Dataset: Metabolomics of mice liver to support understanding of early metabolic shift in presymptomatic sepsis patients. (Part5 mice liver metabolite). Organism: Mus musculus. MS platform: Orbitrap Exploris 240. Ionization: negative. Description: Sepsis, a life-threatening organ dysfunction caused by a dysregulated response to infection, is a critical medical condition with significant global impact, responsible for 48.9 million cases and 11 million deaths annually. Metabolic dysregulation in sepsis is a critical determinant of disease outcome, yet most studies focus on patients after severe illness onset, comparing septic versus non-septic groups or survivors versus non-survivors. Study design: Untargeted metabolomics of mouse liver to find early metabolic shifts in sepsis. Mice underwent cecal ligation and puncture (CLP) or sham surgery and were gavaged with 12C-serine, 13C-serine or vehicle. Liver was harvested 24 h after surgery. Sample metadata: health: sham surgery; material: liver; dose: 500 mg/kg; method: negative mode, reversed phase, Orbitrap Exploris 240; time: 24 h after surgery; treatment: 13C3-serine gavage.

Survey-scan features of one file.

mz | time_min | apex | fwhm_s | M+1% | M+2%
717.395 | 7.34 | 8.8e4 | 3 | 43 | -
145.087 | 7.34 | 7.2e4 | 4 | - | -
734.410 | 7.35 | 1.1e5 | 3 | 47 | -
303.145 | 7.35 | 8.7e4 | 3 | - | -
616.336 | 7.35 | 7.0e4 | 3 | - | -
231.124 | 7.36 | 2.8e5 | 3 | 12 | -
214.145 | 7.36 | 2.7e5 | 3 | - | -
524.165 | 7.38 | 1.3e5 | 3 | - | -
371.255 | 7.38 | 1.2e5 | 3 | - | -
255.062 | 7.38 | 9.4e4 | 3 | - | -
357.196 | 7.38 | 8.4e4 | 3 | - | -
236.096 | 7.40 | 3.5e5 | 3 | 10 | -
241.073 | 7.40 | 9.3e4 | 3 | - | -
625.430 | 7.41 | 2.2e5 | 3 | 32 | -
671.436 | 7.41 | 1.3e5 | 3 | 30 | -
241.039 | 7.41 | 1.2e5 | 4 | - | -
434.234 | 7.41 | 1.1e5 | 3 | - | -
661.407 | 7.41 | 7.3e4 | 3 | - | -
388.228 | 7.41 | 6.3e4 | 4 | - | -
739.423 | 7.41 | 6.3e4 | 3 | - | -
224.027 | 7.41 | 6.2e4 | 3 | - | -
385.961 | 7.41 | 6.0e4 | 3 | - | -
521.258 | 7.42 | 2.5e5 | 5 | 23 | 36
185.082 | 7.42 | 1.4e5 | 4 | - | -
544.264 | 7.42 | 8.1e4 | 3 | - | -
599.274 | 7.43 | 3.2e5 | 3 | - | -
485.281 | 7.43 | 3.0e5 | 3 | 29 | -
548.277 | 7.43 | 1.9e5 | 3 | - | -
210.077 | 7.43 | 7.4e4 | 3 | - | -
213.113 | 7.43 | 4.6e4 | 3 | - | -
251.129 | 7.44 | 6.9e4 | 3 | - | -
243.171 | 7.45 | 4.7e4 | 4 | - | -
299.027 | 7.46 | 2.6e5 | 3 | - | -
300.026 | 7.46 | 5.4e4 | 3 | - | -
484.264 | 7.46 | 4.6e4 | 3 | - | -
416.277 | 7.47 | 2.3e5 | 3 | 19 | -
370.271 | 7.47 | 1.2e5 | 4 | - | -
386.230 | 7.47 | 7.7e4 | 3 | - | -
403.197 | 7.47 | 5.4e4 | 4 | - | -
165.979 | 7.50 | 2.2e5 | 3 | - | -
159.103 | 7.50 | 8.3e4 | 5 | - | -
512.269 | 7.52 | 1.0e5 | 3 | - | -
168.103 | 7.52 | 6.3e4 | 3 | - | -
435.958 | 7.52 | 5.7e4 | 3 | - | -
289.166 | 7.52 | 4.4e4 | 3 | - | -
269.085 | 7.53 | 5.8e4 | 3 | - | -
185.118 | 7.54 | 1.2e5 | 3 | - | -
294.065 | 7.55 | 7.5e4 | 3 | - | -
188.951 | 7.55 | 7.2e4 | 3 | - | -
417.213 | 7.57 | 8.8e4 | 4 | 29 | -
250.976 | 7.59 | 2.7e5 | 3 | - | -
134.988 | 7.59 | 1.9e5 | 3 | - | -
287.150 | 7.59 | 7.2e4 | 3 | - | -
345.155 | 7.60 | 1.4e5 | 3 | - | -
152.035 | 7.60 | 6.8e4 | 4 | - | -
159.103 | 7.61 | 4.7e4 | 3 | - | -
384.861 | 7.63 | 7.2e4 | 79 | - | -
251.096 | 7.63 | 5.2e4 | 3 | - | -
221.082 | 7.64 | 8.7e4 | 3 | - | -
325.166 | 7.66 | 5.4e4 | 3 | - | -
241.145 | 7.66 | 4.4e4 | 8 | - | -
431.229 | 7.67 | 2.6e5 | 3 | - | -
413.191 | 7.67 | 6.2e4 | 3 | - | -
345.228 | 7.69 | 1.3e5 | 3 | - | -
462.878 | 7.69 | 1.0e5 | 83 | - | -
373.045 | 7.69 | 5.1e4 | 4 | - | -
329.085 | 7.70 | 1.5e5 | 3 | - | -
415.234 | 7.71 | 5.9e4 | 3 | - | -
102.934 | 7.71 | 5.7e4 | 12 | - | -
199.134 | 7.72 | 2.4e5 | 3 | - | -
387.099 | 7.72 | 1.5e5 | 3 | - | -
173.118 | 7.72 | 9.5e4 | 4 | - | -
433.105 | 7.72 | 6.7e4 | 3 | - | -
298.047 | 7.73 | 1.7e5 | 3 | - | -
249.113 | 7.73 | 1.4e5 | 4 | - | -
315.058 | 7.73 | 1.1e5 | 4 | - | -
299.044 | 7.73 | 1.1e5 | 3 | - | -
223.028 | 7.73 | 9.7e4 | 4 | - | -
411.980 | 7.73 | 5.2e4 | 4 | - | -
281.027 | 7.74 | 1.4e5 | 3 | - | -
316.948 | 7.74 | 1.1e5 | 78 | - | -
227.129 | 7.74 | 8.7e4 | 3 | - | -
133.906 | 7.74 | 4.6e4 | 11 | - | -
348.220 | 7.75 | 7.5e4 | 3 | - | -
211.134 | 7.75 | 6.2e4 | 5 | - | -
219.951 | 7.75 | 6.0e4 | 9 | - | -
294.184 | 7.75 | 4.4e4 | 3 | - | -
416.207 | 7.76 | 9.2e4 | 3 | - | -
412.192 | 7.76 | 8.3e4 | 5 | - | -
143.935 | 7.77 | 8.5e4 | 13 | - | -
171.947 | 7.77 | 4.9e4 | 9 | - | -
127.942 | 7.77 | 4.5e4 | 29 | - | -
198.932 | 7.77 | 4.4e4 | 77 | - | -
459.981 | 7.79 | 1.8e5 | 3 | - | -
253.144 | 7.79 | 1.2e5 | 3 | - | -
197.963 | 7.81 | 1.2e5 | 60 | - | -
193.087 | 7.81 | 9.2e4 | 3 | - | -
686.752 | 7.81 | 8.4e4 | 76 | - | -
102.934 | 7.81 | 6.0e4 | 5 | - | -
396.960 | 7.83 | 3.2e5 | 3 | - | -
381.987 | 7.83 | 2.0e5 | 3 | - | -
451.970 | 7.83 | 9.5e4 | 3 | - | -
355.029 | 7.83 | 7.7e4 | 3 | - | -
427.989 | 7.83 | 7.5e4 | 3 | - | -
371.958 | 7.83 | 7.4e4 | 3 | - | -
370.002 | 7.83 | 6.8e4 | 3 | - | -
173.118 | 7.83 | 5.9e4 | 4 | - | -
762.508 | 7.83 | 5.5e4 | 33 | - | -
229.144 | 7.85 | 9.8e4 | 4 | - | -
315.229 | 7.86 | 7.4e4 | 3 | - | -
442.167 | 7.86 | 4.7e4 | 20 | - | -
608.809 | 7.87 | 1.2e5 | 77 | - | -
540.822 | 7.88 | 2.1e5 | 80 | - | -
514.285 | 7.88 | 1.0e5 | 3 | - | -
219.951 | 7.88 | 7.1e4 | 7 | - | -
688.752 | 7.88 | 6.1e4 | 40 | - | -
315.181 | 7.89 | 1.0e5 | 3 | - | -
610.810 | 7.89 | 5.3e4 | 52 | - | -
446.161 | 7.89 | 4.9e4 | 60 | - | -
297.117 | 7.89 | 4.6e4 | 3 | - | -
488.238 | 7.91 | 3.5e5 | 3 | 32 | -
420.250 | 7.91 | 1.1e5 | 3 | - | -
437.240 | 7.91 | 7.2e4 | 3 | - | -
802.561 | 7.92 | 1.2e5 | 60 | - | -
473.836 | 7.92 | 7.1e4 | 74 | - | -
341.179 | 7.92 | 6.2e4 | 4 | - | -
248.960 | 7.93 | 2.8e5 | 86 | - | -
462.805 | 7.93 | 8.8e4 | 72 | - | -
219.951 | 7.93 | 8.0e4 | 6 | - | -
102.933 | 7.94 | 5.8e4 | 4 | - | -
622.761 | 7.94 | 5.7e4 | 58 | - | -
152.978 | 7.94 | 4.6e4 | 68 | - | -
676.797 | 7.95 | 7.5e4 | 56 | - | -
384.935 | 7.95 | 7.1e4 | 67 | - | -
239.067 | 7.96 | 1.3e5 | 3 | - | -
484.790 | 7.96 | 9.5e4 | 66 | - | -
474.781 | 7.96 | 4.5e4 | 64 | - | -
428.070 | 7.97 | 2.2e5 | 3 | - | -
438.099 | 7.97 | 2.0e5 | 3 | 30 | -
407.169 | 7.97 | 9.2e4 | 3 | - | -
418.041 | 7.97 | 8.2e4 | 3 | - | -
554.720 | 7.97 | 7.7e4 | 60 | - | -
180.067 | 7.97 | 6.6e4 | 3 | - | -
430.067 | 7.97 | 6.0e4 | 3 | - | -
451.076 | 7.97 | 5.4e4 | 3 | - | -
435.206 | 7.99 | 1.2e5 | 4 | - | -
102.933 | 7.99 | 6.4e4 | 4 | - | -
508.874 | 7.99 | 5.0e4 | 56 | - | -
541.824 | 7.99 | 4.7e4 | 69 | - | -
544.819 | 8.00 | 4.4e4 | 56 | - | -
239.129 | 8.01 | 3.2e5 | 3 | - | -
589.762 | 8.01 | 6.1e4 | 61 | - | -
331.249 | 8.03 | 2.8e5 | 3 | - | -
473.996 | 8.03 | 1.2e5 | 7 | 33 | -
195.139 | 8.03 | 1.1e5 | 3 | - | -
222.950 | 8.03 | 8.2e4 | 55 | - | -
219.951 | 8.03 | 8.1e4 | 12 | - | -
121.904 | 8.03 | 7.5e4 | 4 | - | -
241.914 | 8.03 | 6.6e4 | 6 | - | -
212.911 | 8.03 | 5.5e4 | 19 | - | -
437.222 | 8.03 | 5.0e4 | 4 | - | -
463.967 | 8.03 | 4.6e4 | 5 | - | -
83.931 | 8.03 | 4.4e4 | 29 | - | -
593.796 | 8.04 | 4.9e4 | 16 | - | -
486.786 | 8.04 | 4.5e4 | 57 | - | -
243.160 | 8.05 | 1.8e5 | 3 | - | -
429.988 | 8.05 | 1.6e5 | 3 | - | -
419.959 | 8.05 | 1.2e5 | 3 | - | -
620.764 | 8.05 | 9.9e4 | 66 | - | -
194.082 | 8.05 | 9.4e4 | 3 | - | -
87.925 | 8.05 | 4.5e4 | 53 | - | -
618.764 | 8.07 | 2.1e5 | 76 | - | -
371.901 | 8.07 | 9.0e4 | 68 | - | -
102.934 | 8.07 | 8.2e4 | 4 | - | -
548.798 | 8.07 | 5.0e4 | 56 | - | -
191.932 | 8.07 | 4.9e4 | 19 | - | -
492.195 | 8.08 | 4.9e4 | 7 | - | -
601.324 | 8.09 | 1.3e5 | 3 | - | -
487.994 | 8.09 | 5.7e4 | 3 | - | -
380.015 | 8.10 | 2.8e5 | 3 | - | -
404.846 | 8.10 | 1.5e5 | 75 | - | -
362.049 | 8.10 | 1.1e5 | 3 | - | -
223.901 | 8.10 | 9.8e4 | 19 | - | -
102.933 | 8.10 | 7.8e4 | 6 | - | -
390.044 | 8.11 | 3.2e5 | 3 | 21 | -
344.038 | 8.11 | 1.3e5 | 3 | - | -
227.165 | 8.11 | 1.3e5 | 3 | - | -
334.010 | 8.11 | 1.3e5 | 3 | - | -
336.026 | 8.11 | 1.0e5 | 3 | - | -
382.012 | 8.11 | 7.6e4 | 3 | - | -
394.085 | 8.11 | 6.5e4 | 3 | - | -
369.986 | 8.11 | 6.2e4 | 3 | - | -
349.903 | 8.11 | 4.4e4 | 66 | - | -
346.054 | 8.12 | 1.4e5 | 3 | - | -
312.851 | 8.12 | 8.2e4 | 29 | - | -
207.967 | 8.12 | 5.1e4 | 20 | - | -
411.305 | 8.13 | 8.5e4 | 3 | - | -
471.837 | 8.13 | 7.0e4 | 64 | - | -
175.962 | 8.14 | 5.4e4 | 16 | - | -
476.831 | 8.14 | 5.3e4 | 66 | - | -
